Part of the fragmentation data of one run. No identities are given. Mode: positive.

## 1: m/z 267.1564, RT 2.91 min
#Ion m/z	Height
187.0743	16
249.1113	360
250.1134	59
267.1560	1000

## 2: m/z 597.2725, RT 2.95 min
#Ion m/z	Height
167.0706	644
181.0500	687
233.0781	632
235.0956	575
263.0902	498
265.1070	437
281.1033	361
417.1569	954
435.1696	1000
597.2723	774

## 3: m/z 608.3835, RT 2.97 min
#Ion m/z	Height
133.0858	271
140.1164	274
235.1136	317
267.1542	1000
309.1411	406
353.1773	261
591.3647	283
605.3381	382
606.3367	418
608.3923	643

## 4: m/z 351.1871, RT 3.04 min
#Ion m/z	Height
97.0303	686
167.0681	865
177.1121	564
183.1044	550
253.0970	521
275.0602	528
295.1672	571
305.1437	650
335.1519	614
349.1685	1000

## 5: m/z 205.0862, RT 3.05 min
#Ion m/z	Height
117.0669	195
127.0497	123
145.0626	229
147.0788	130
173.0625	1000
174.0649	267
186.9624	136
190.0645	477
191.0653	162
205.0884	776

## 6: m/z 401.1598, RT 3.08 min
#Ion m/z	Height
167.0678	404
211.0918	1000
217.0844	500
247.0970	179
315.0801	185
330.1043	369
383.1442	592
384.1474	196
399.2300	146
401.1631	777

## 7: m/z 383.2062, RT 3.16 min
#Ion m/z	Height
133.0882	831
142.1001	701
166.0889	520
173.0987	740
177.1138	1000
197.1025	493
239.1262	468
269.0919	474
347.2594	461
381.1776	675

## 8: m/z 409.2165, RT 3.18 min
#Ion m/z	Height
99.0465	127
133.0874	176
170.0622	156
179.0712	269
247.1201	154
251.1610	140
317.1138	145
348.1635	171
407.2040	258
409.2219	1000

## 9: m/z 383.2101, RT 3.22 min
#Ion m/z	Height
159.0528	491
173.0795	424
177.0609	430
184.1023	467
239.1476	430
249.1364	467
250.1610	491
306.2383	594
381.1401	485
381.1929	1000

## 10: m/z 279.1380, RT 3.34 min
#Ion m/z	Height
115.0720	222
121.0426	246
133.0634	206
180.1116	163
211.0764	166
243.1832	182
261.1138	182
263.1370	259
263.2385	517
279.1402	1000

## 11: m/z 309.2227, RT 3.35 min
#Ion m/z	Height
95.0503	581
99.0419	566
117.0909	552
121.1007	566
139.0795	691
152.0558	596
185.1230	581
233.1848	530
292.2047	1000
307.1886	750

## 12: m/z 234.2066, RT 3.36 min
#Ion m/z	Height
147.0794	42
151.0822	79
164.0685	48
181.0840	48
186.1876	243
187.1939	122
215.1455	42
218.1252	53
234.2086	1000

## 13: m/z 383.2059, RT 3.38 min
#Ion m/z	Height
113.0547	185
121.0829	278
131.1041	224
175.1104	188
199.1271	170
259.1442	264
283.1656	210
324.2474	205
381.2220	1000
383.2100	358

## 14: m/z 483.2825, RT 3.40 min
#Ion m/z	Height
104.0428	536
176.0986	392
177.1152	479
191.0966	411
223.0981	464
231.0710	411
301.1298	435
466.2863	488
481.2505	1000
483.2865	541

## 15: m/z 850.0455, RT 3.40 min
#Ion m/z	Height
145.0842	58
197.0779	82
228.1347	62
228.9086	77
245.9460	73
299.9242	92
675.9760	141
808.0011	1000
809.0020	194
850.0425	473

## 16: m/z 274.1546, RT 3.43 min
#Ion m/z	Height
87.0420	807
121.0981	735
145.0809	843
150.0858	687
158.0681	747
160.0925	1000
193.1613	783
224.1055	747
241.1431	650
256.1479	675

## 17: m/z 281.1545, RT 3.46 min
#Ion m/z	Height
120.0820	477
133.0640	1000
134.0644	500
149.0979	508
157.0617	808
160.1303	877
169.1028	508
188.1183	777
209.0755	531
217.0864	523

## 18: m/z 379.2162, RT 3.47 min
#Ion m/z	Height
169.0828	85
179.0735	106
181.0465	97
182.0657	90
189.1346	165
227.0296	97
327.1142	126
361.2396	125
377.1950	291
379.2199	1000

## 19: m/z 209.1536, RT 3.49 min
#Ion m/z	Height
107.0867	221
119.0839	218
121.1045	140
147.0436	127
148.1056	157
149.0570	174
149.1191	150
166.1334	191
173.1319	257
209.1563	1000

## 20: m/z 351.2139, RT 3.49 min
#Ion m/z	Height
100.0514	69
138.0735	59
151.0971	54
155.1035	51
268.1629	49
310.1230	50
333.2002	73
334.1272	57
349.1993	167
351.2162	1000

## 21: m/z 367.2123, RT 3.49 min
#Ion m/z	Height
117.0508	252
127.0933	188
191.1483	188
219.0819	210
233.1102	269
233.1847	213
331.1888	221
350.2074	355
365.1938	1000
365.2391	324

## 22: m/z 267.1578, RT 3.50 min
#Ion m/z	Height
125.1019	61
151.0779	56
207.1825	59
209.1194	71
223.2101	82
233.1025	111
243.0139	59
248.1334	96
251.1374	81
267.1559	1000

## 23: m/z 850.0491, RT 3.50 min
#Ion m/z	Height
238.1756	70
243.9367	77
309.1364	80
315.2049	88
451.9532	86
452.9776	70
675.9765	83
807.9974	1000
808.9967	339
850.0435	395

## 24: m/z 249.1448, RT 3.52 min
#Ion m/z	Height
85.0265	128
121.0678	77
135.0735	164
145.0600	111
157.1003	125
191.0633	94
213.0001	128
232.1117	87
233.0979	104
249.1486	1000

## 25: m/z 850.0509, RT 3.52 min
#Ion m/z	Height
245.9462	67
326.0948	44
359.0244	48
451.9363	44
563.9752	82
583.9708	85
675.9957	100
807.9995	1000
809.0078	157
850.0462	420

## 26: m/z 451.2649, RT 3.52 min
#Ion m/z	Height
113.0563	95
265.1889	92
295.1503	109
297.1492	111
319.2102	93
398.2482	93
435.2046	111
435.2793	127
449.2578	432
451.2704	1000

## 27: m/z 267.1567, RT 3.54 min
#Ion m/z	Height
109.0639	125
165.0909	96
167.1042	107
193.0888	83
222.1864	108
233.1508	88
237.1152	127
249.1506	285
265.1484	113
267.1555	1000

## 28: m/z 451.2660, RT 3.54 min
#Ion m/z	Height
107.0725	87
151.1194	85
219.1260	86
283.0941	97
295.2257	86
297.8217	92
303.0864	139
417.2583	118
449.2469	394
451.2607	1000

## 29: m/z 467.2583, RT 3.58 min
#Ion m/z	Height
176.1081	236
208.1041	177
265.1492	242
347.1475	175
431.2411	198
447.2381	279
448.2415	187
449.2646	236
465.2347	524
467.2579	1000

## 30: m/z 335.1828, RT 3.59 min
#Ion m/z	Height
209.1195	164
209.1574	187
211.1311	175
231.1169	147
248.0434	226
255.1776	147
297.0472	134
299.1807	154
333.1678	198
335.1801	1000

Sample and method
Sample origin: Homo sapiens
Mass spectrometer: maXis
Preparation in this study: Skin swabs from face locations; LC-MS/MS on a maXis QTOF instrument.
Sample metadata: time: day 1, 24 hours after first use; treatment: Colgate facial cleanser; material: facial skin swab
Project: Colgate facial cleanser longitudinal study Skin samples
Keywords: Facial cleanser, skin, temporal
Accession: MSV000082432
